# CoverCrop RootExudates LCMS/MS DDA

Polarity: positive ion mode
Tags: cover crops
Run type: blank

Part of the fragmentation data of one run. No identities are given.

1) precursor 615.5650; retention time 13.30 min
strong (>30%): 83.088 133.085 221.135 221.149 287.844 313.311 371.068 415.257 416.261 431.310 466.419 570.267 570.344 599.378

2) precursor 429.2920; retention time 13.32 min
strong (>30%): 97.110 110.988 191.979 207.098 261.125 263.119 321.206 326.979 343.115 409.283 412.138

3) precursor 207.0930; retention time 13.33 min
strong (>30%): 83.061 124.087 148.089
medium (5-30%): 66.033 81.039 93.060 97.955 98.964 125.073 136.023 164.122 165.114 165.122 166.088

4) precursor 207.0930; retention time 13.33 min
strong (>30%): 124.086 148.090
medium (5-30%): 83.060 83.067 84.061 91.060 93.074 126.016 165.118
weak (<5%): 77.043 99.957 130.056 132.998 193.091

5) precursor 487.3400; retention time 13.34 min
strong (>30%): 79.055 224.035 251.218 259.132 260.247 279.157 290.177 301.108 327.067 345.150 345.280 364.872 415.253 446.965

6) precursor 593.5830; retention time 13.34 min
strong (>30%): 309.324 309.335 310.306 310.319 327.344
medium (5-30%): 269.991 311.313 312.235 327.321 328.340 328.354 495.352 575.362 575.588

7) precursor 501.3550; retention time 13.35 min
strong (>30%): 100.117 131.011 133.062 134.071 165.035 179.057 295.177 331.196 379.235 379.790
medium (5-30%): 141.077 163.142 314.187 443.817

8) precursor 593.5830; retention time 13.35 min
strong (>30%): 309.334 310.307 310.323 327.343 328.348
medium (5-30%): 271.111 285.112 311.313 323.008 327.329 333.705 351.892 411.298 419.131

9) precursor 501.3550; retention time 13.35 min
strong (>30%): 99.082 126.952 165.042 173.085 217.191 268.750 277.157 295.163 295.188 301.144 305.160 347.115 387.232 429.358

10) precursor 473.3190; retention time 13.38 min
strong (>30%): 127.067 129.017 135.079 166.052 205.962 250.068 261.045 309.249 331.291 351.215 411.154 430.260 464.536

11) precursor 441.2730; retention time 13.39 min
strong (>30%): 111.112 147.115 151.099 171.002 193.123 237.066 273.071 283.057 289.807 346.207 357.152 361.258 381.205 441.272

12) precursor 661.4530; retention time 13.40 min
strong (>30%): 661.454
medium (5-30%): 99.075 195.099 337.071 363.410 405.222 406.228 489.349 489.364 495.263 537.105 544.563 579.964 621.070

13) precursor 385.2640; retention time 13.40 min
strong (>30%): 111.079 155.139 253.111 273.127 288.273 302.080 311.171 345.014

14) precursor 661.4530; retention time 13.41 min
strong (>30%): 661.454
medium (5-30%): 195.091 195.098 467.371 568.170 593.590 599.830 648.773
weak (<5%): 448.313 468.382 495.287 645.396

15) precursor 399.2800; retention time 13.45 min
strong (>30%): 135.021 358.146 399.279
medium (5-30%): 95.085 141.063 183.096 315.157 353.327 353.415 381.212

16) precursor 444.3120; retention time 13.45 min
strong (>30%): 73.045 208.040 261.124 318.799 337.035
medium (5-30%): 315.121 342.019

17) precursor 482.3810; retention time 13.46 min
strong (>30%): 441.298
medium (5-30%): 133.083 283.181 315.167 442.309
weak (<5%): 89.061 157.056 171.005 200.131 272.284 315.153 441.257 442.286 442.391

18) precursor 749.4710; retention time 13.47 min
strong (>30%): 409.236 749.462
medium (5-30%): 93.069 117.098 277.215 416.452 443.404 460.892 500.076 629.460 648.422 657.486 703.477 713.498

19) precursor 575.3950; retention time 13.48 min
strong (>30%): 177.111 224.199 233.154 276.137 277.206 476.477 512.194 530.255 534.352

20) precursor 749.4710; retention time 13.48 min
strong (>30%): 749.481
medium (5-30%): 415.682 703.478 708.931
weak (<5%): 155.072 277.222 417.071 449.258 449.343 454.878 518.994 563.502 622.537 634.363

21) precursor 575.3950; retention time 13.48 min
strong (>30%): 71.086 73.034 123.112 153.002 185.075 195.138 281.246 295.097 307.323 370.215 391.203 399.059 553.030

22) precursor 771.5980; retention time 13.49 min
strong (>30%): 69.039 95.088 117.089 313.064 329.319 367.261 383.368 471.356 497.390 581.542 600.508 648.214 688.511 720.964

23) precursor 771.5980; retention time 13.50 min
strong (>30%): 256.220 353.306 358.073 402.942 479.007 491.355 491.376 542.365 550.501 577.425 599.515 660.543 753.466 753.600

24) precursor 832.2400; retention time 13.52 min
strong (>30%): 355.068 355.087
medium (5-30%): 221.078 281.047 281.058 282.055 356.070 415.034 416.043 430.101 503.114 504.115 577.130 832.244

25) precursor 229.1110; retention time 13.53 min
strong (>30%): 148.090
medium (5-30%): 100.956 105.066 107.062 148.079 171.074
weak (<5%): 87.068 135.116 152.146 212.115

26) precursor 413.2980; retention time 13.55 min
strong (>30%): 128.992 143.069 161.130 232.854 253.115 265.309 293.110 402.155

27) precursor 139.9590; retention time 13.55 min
strong (>30%): 100.076 100.083
medium (5-30%): 80.972 80.982 98.985
weak (<5%): 58.032 82.060 98.058 103.026 106.067

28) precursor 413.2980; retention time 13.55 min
strong (>30%): 135.127 165.138
medium (5-30%): 64.981 135.081 171.131 355.147 390.296

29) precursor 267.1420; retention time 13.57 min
strong (>30%): 98.985
medium (5-30%): 80.975 111.090 223.984
weak (<5%): 81.077 87.045 97.078 133.104 139.009 186.072 208.142 251.974

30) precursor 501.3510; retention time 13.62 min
strong (>30%): 111.050 135.080 277.160 295.170
medium (5-30%): 105.074 163.048 201.129 211.133 285.187 295.184 461.261 473.188

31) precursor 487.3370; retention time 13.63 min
strong (>30%): 133.085 135.091 286.060 394.973
medium (5-30%): 257.711 280.176 321.223

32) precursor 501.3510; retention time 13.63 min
strong (>30%): 295.171
medium (5-30%): 97.097 135.082 226.069 238.008 239.065 243.151 249.146 277.158 281.216 379.807 439.256 491.846

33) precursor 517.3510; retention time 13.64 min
strong (>30%): 109.066 192.068 237.142 341.016 415.038 473.135 477.126 499.294

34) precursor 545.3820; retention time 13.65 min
strong (>30%): 279.099
medium (5-30%): 165.056 181.993 273.249

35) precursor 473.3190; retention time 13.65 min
strong (>30%): 473.316
medium (5-30%): 116.108 140.074 232.100 263.077 362.202 456.276 470.658

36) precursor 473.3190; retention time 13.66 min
strong (>30%): 104.102 197.068 257.149 277.170 278.134 316.001 362.180 392.279 400.998 437.325 471.216

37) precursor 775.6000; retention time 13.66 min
strong (>30%): 355.069 371.102 429.090
medium (5-30%): 267.003 281.046 297.092 341.021 342.017 355.085 356.074 372.095 445.122 504.119 775.594

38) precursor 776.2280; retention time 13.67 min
strong (>30%): 355.072 371.102
medium (5-30%): 223.063 281.051 281.067 282.055 297.079 341.014 356.084 372.111 429.087 429.104 445.122 446.121

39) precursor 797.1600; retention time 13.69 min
strong (>30%): 229.163 358.205 393.227 413.150 619.464 621.322 629.324 640.599 642.868 694.685 757.474 770.525 779.527 794.297

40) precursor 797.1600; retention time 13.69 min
strong (>30%): 797.154
medium (5-30%): 277.213 339.245 445.331 511.599 756.973
weak (<5%): 223.867 240.854 359.196 433.078 462.285 462.301 524.441 541.861

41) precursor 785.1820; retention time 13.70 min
strong (>30%): 785.187
weak (<5%): 81.032 124.082 124.089 193.099 247.199 452.180 609.858 663.440 668.473 671.711 699.658 736.501 783.212

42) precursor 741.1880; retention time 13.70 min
strong (>30%): 281.051 341.021
medium (5-30%): 147.068 221.079 221.087 221.104 282.056 326.961 355.072 415.040 429.096 437.221 504.096
weak (<5%): 356.089

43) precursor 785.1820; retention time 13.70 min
strong (>30%): 785.184
weak (<5%): 196.137 222.960 269.068 284.196 311.289 430.289 444.087 663.467 685.657 703.937 723.689 767.486

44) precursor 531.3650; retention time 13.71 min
strong (>30%): 137.106 297.029 404.811 531.358
medium (5-30%): 133.086 151.145 166.009 247.125 349.190 449.308 498.312

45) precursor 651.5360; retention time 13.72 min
strong (>30%): 105.074 131.088 165.090 212.160 369.123 397.296 431.271 525.046 561.356 569.951 598.460 602.824

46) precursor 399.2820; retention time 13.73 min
strong (>30%): 98.985 150.096 399.277
medium (5-30%): 121.100 150.040 151.103 175.116 192.098 286.131

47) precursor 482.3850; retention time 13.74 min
strong (>30%): 441.298
medium (5-30%): 89.061 90.090 127.152 133.087 134.101 177.112 186.133 204.117 229.021 315.161 319.767 442.299 442.318

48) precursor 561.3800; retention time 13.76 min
strong (>30%): 561.378
medium (5-30%): 108.097 133.087 247.232 248.133 272.208 429.315 431.277 439.799 439.812 479.202

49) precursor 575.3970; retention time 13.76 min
strong (>30%): 91.058 123.114 287.076 447.263

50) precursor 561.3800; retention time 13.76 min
strong (>30%): 133.089 154.142 431.277
medium (5-30%): 200.103 414.755 543.248

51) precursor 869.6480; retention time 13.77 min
strong (>30%): 869.651
medium (5-30%): 606.365 823.574
weak (<5%): 501.087

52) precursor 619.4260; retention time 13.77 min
strong (>30%): 60.054 121.105 137.133 165.129 211.101 294.187 430.246

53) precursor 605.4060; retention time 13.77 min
strong (>30%): 120.064 136.978 175.132 194.185 251.302 437.227 438.245 475.351 564.214

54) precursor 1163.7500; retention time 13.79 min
strong (>30%): 860.944
medium (5-30%): 908.023 1060.114

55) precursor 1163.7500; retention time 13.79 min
strong (>30%): 708.718

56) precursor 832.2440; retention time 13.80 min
strong (>30%): 281.052 355.069 355.089 832.242
medium (5-30%): 221.088 296.118 341.023 356.057 415.034 429.089 490.046 503.111 577.122 766.139

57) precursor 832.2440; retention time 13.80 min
strong (>30%): 355.070
medium (5-30%): 207.034 221.082 281.051 281.062 341.019 355.089 356.073 415.037 429.083 503.104 832.233
weak (<5%): 372.100 504.117

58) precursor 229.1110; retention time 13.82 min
strong (>30%): 148.087
medium (5-30%): 106.054 107.062 119.083 133.069 135.116 154.068 171.025 199.120 202.103 213.100
weak (<5%): 115.028 172.085

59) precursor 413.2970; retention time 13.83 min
strong (>30%): 121.096 413.297
medium (5-30%): 115.055 137.061 167.109 193.082 262.791 372.154 373.139 373.247

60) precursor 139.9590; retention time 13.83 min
strong (>30%): 80.976 100.076
medium (5-30%): 58.032 82.064 88.028 100.085 115.053
weak (<5%): 57.932 82.060

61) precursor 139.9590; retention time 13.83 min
strong (>30%): 80.975 100.072 100.078
medium (5-30%): 69.035 82.068 82.982 98.065 98.983 98.989 108.083

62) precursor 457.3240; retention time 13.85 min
strong (>30%): 143.087 159.968 161.135 165.037 178.110 191.070 237.116 275.107 315.163 353.879 357.169 363.212 413.198 439.229

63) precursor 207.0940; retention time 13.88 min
strong (>30%): 124.087 148.088
medium (5-30%): 66.035 83.060 84.063 107.069 179.066 180.089
weak (<5%): 84.068 122.071 125.096 147.052 152.171 165.113

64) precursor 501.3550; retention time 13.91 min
strong (>30%): 135.082 295.174
medium (5-30%): 89.057 134.074 163.075 165.033 165.101 189.130 277.151 277.163 438.312 483.308

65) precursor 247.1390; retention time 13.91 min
strong (>30%): 124.086
medium (5-30%): 83.063 124.092 125.094 148.093 151.088 170.098 183.051 187.130 191.013
weak (<5%): 173.047 177.145 201.045

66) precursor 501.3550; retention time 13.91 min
strong (>30%): 295.167 295.175
medium (5-30%): 135.077 135.086 147.064 235.166 247.181 277.157 277.173 484.395 487.351

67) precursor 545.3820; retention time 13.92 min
strong (>30%): 125.096 152.113 161.136 187.117 255.167 295.181 317.207 329.950 420.887 434.185

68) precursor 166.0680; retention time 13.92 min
strong (>30%): 124.088
medium (5-30%): 83.059 107.061 123.080 151.110
weak (<5%): 71.067 121.092 125.090 148.089 149.092

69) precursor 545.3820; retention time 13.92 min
strong (>30%): 153.025 273.196 500.252 501.085 535.097

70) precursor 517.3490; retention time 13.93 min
strong (>30%): 517.355
medium (5-30%): 137.097 281.046 309.106 425.362

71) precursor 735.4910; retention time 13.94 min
strong (>30%): 435.290 447.349 578.529 587.786 646.524 647.458 690.676 695.592 717.480

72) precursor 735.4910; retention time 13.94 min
strong (>30%): 254.292 362.254 369.386 525.412 577.532 663.525 689.501 690.487 693.499 718.580
medium (5-30%): 429.319

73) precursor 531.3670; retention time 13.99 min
strong (>30%): 296.178 377.010 504.275

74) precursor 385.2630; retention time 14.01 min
strong (>30%): 212.100 241.190 272.057 273.128 279.080 286.959 324.218

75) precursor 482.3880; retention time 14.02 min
strong (>30%): 441.304
medium (5-30%): 133.084 283.187 442.308
weak (<5%): 137.098 177.113 208.148 276.130 283.171 283.225 315.171 443.296 444.277 452.401

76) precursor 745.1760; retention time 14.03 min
strong (>30%): 745.171
medium (5-30%): 205.132 234.183 279.042 422.197 499.455 559.355 583.860 673.380 703.719

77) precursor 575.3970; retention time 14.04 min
strong (>30%): 575.402
medium (5-30%): 177.127 211.140 338.095 447.249 536.271

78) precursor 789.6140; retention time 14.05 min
strong (>30%): 369.378 557.393 563.414 662.552 677.948

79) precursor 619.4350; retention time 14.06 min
strong (>30%): 619.442
medium (5-30%): 575.372 591.330

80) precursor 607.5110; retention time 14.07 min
strong (>30%): 295.116 533.268 551.311

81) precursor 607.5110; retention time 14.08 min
strong (>30%): 232.097 245.114 281.124 396.254 500.007 549.466 549.571 551.332

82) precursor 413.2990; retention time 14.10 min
strong (>30%): 413.298
medium (5-30%): 193.088 242.021 245.079 280.146

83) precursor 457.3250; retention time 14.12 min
strong (>30%): 119.092 138.097 179.056 191.028 228.144 275.126 275.138 284.270 295.179 315.157 416.183

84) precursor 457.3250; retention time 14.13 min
strong (>30%): 121.056 135.080 147.087 165.038 200.201 213.158 217.118 276.102 277.161 284.180 295.181 315.162 347.099 440.241

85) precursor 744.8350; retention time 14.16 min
strong (>30%): 744.827
medium (5-30%): 161.128 161.136 244.161 409.267 419.992 505.881 534.851 735.167 740.333

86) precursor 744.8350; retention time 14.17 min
strong (>30%): 744.835
medium (5-30%): 357.073 493.375 503.310 572.452 656.333
weak (<5%): 131.103 167.066 208.917 234.182 448.296 713.764 722.504 731.041

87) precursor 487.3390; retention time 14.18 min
strong (>30%): 119.079 147.056 259.097 289.941 355.004 384.923 482.877

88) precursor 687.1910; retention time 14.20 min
strong (>30%): 430.089 431.089 432.088
medium (5-30%): 221.084 222.089 223.079 224.088 342.023 343.017 355.072 357.062 358.085 433.084 687.181

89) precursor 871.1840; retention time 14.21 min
strong (>30%): 284.307 597.321 719.006 752.005 758.625 794.521 798.756 835.772 864.042

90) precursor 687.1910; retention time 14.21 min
strong (>30%): 357.076 430.089 431.092 432.081 432.097 433.093
medium (5-30%): 207.040 221.079 221.098 343.014 344.014 356.083 358.054 358.066

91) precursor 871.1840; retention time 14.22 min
strong (>30%): 871.183
medium (5-30%): 205.122 502.306 835.814
weak (<5%): 217.045 229.140 421.954 597.420
